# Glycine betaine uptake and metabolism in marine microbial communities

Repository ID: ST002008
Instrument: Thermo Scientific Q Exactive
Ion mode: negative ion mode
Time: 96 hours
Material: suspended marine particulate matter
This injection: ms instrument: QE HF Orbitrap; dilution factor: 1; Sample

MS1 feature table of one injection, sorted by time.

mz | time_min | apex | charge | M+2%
481.830 | 21.23 | 1.1e5 | - | -
301.905 | 21.23 | 8.9e4 | - | -
345.888 | 21.25 | 2.3e5 | - | -
394.850 | 21.25 | 1.8e5 | - | -
415.858 | 21.25 | 1.4e5 | - | -
352.895 | 21.26 | 2.8e5 | - | -
418.866 | 21.26 | 2.7e5 | - | -
268.925 | 21.26 | 2.6e5 | - | -
60.974 | 21.28 | 1.6e5 | - | -
353.876 | 21.29 | 2.0e5 | - | -
60.870 | 21.31 | 6.8e5 | - | -
227.932 | 21.31 | 2.1e5 | - | -
398.870 | 21.31 | 1.7e5 | - | -
484.838 | 21.31 | 1.4e5 | - | -
386.862 | 21.31 | 1.4e5 | - | -
434.842 | 21.31 | 1.2e5 | - | -
291.895 | 21.33 | 2.3e5 | - | -
344.877 | 21.33 | 2.2e5 | - | -
108.039 | 21.33 | 1.3e5 | - | -
123.901 | 21.33 | 1.3e5 | - | -
193.073 | 21.33 | 1.3e5 | - | -
165.019 | 21.33 | 1.0e5 | - | -
333.880 | 21.34 | 1.8e5 | - | -
120.971 | 21.34 | 9.6e4 | - | -
60.967 | 21.37 | 6.3e5 | - | -
250.921 | 21.37 | 2.7e5 | - | -
157.011 | 21.37 | 1.3e5 | - | -
60.957 | 21.39 | 3.6e5 | - | -
406.858 | 21.39 | 1.7e5 | - | -
394.851 | 21.39 | 1.5e5 | - | -
61.036 | 21.42 | 3.1e5 | - | -
365.884 | 21.42 | 1.6e5 | - | -
537.820 | 21.42 | 1.3e5 | - | -
492.827 | 21.44 | 1.3e5 | - | -
123.055 | 21.47 | 5.3e5 | - | -
347.886 | 21.47 | 2.5e5 | - | -
364.873 | 21.47 | 1.8e5 | - | -
61.999 | 21.47 | 1.8e5 | - | -
94.979 | 21.48 | 5.5e5 | - | -
409.867 | 21.48 | 4.1e5 | - | -
